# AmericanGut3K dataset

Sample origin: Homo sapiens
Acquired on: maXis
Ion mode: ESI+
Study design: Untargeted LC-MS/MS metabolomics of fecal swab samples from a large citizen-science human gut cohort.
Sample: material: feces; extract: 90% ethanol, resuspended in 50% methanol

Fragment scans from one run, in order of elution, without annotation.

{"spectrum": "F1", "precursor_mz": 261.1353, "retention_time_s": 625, "peakList": [[257.9383, 72], [238.8774, 87], [233.0796, 62], [153.0215, 94], [107.9709, 100], [90.9749, 84]]}

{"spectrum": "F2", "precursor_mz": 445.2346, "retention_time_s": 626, "peakList": [[445.2407, 100], [443.3749, 5], [443.3305, 23], [443.2989, 30], [399.2440, 17], [376.8531, 5], [176.9754, 6], [159.0080, 5], [115.9711, 7], [107.9667, 5]]}

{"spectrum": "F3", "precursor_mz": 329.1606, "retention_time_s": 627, "peakList": [[329.1573, 100], [305.9664, 8], [298.2308, 7], [289.9292, 7], [283.1466, 9], [263.8896, 8], [261.9232, 7], [246.0299, 7], [158.9303, 9], [90.9762, 11]]}

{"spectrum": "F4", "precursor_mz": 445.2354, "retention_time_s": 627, "peakList": [[445.2418, 100], [443.3333, 23], [443.2992, 12], [443.2504, 5], [426.1617, 5], [401.2509, 6], [399.2373, 21], [371.2155, 7], [341.1884, 6], [305.2439, 5]]}

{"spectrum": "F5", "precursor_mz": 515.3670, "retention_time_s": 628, "peakList": [[513.5079, 52], [513.3562, 100], [483.2818, 47], [470.3094, 85], [469.3169, 50], [355.0899, 40], [344.1387, 40], [331.8430, 44], [331.2055, 40], [107.9656, 44]]}

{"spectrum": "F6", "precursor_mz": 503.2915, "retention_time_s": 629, "peakList": [[501.3737, 83], [501.3332, 64], [501.2813, 54], [458.0002, 40], [457.9636, 43], [457.2799, 100], [437.1981, 57], [164.0775, 44], [106.0493, 41], [80.9480, 43]]}

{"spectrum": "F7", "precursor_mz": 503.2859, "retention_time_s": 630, "peakList": [[503.2841, 100], [501.4028, 12], [501.3360, 14], [457.2850, 13], [445.2404, 10], [437.2074, 5], [433.1103, 5], [237.9834, 5], [186.0061, 9], [185.1363, 5]]}

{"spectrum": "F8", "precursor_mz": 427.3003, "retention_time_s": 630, "peakList": [[427.3057, 100], [424.1974, 4], [381.3193, 5], [379.2983, 5], [359.1786, 4], [309.2015, 6], [290.2156, 5], [167.1039, 5], [123.0787, 7], [90.9754, 26]]}

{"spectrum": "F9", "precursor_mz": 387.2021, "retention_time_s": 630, "peakList": [[387.1980, 100], [385.3010, 6], [385.2550, 22], [385.2251, 11], [369.2488, 4], [341.1894, 13], [283.1612, 4], [190.8856, 4], [178.8813, 4], [133.0834, 3]]}
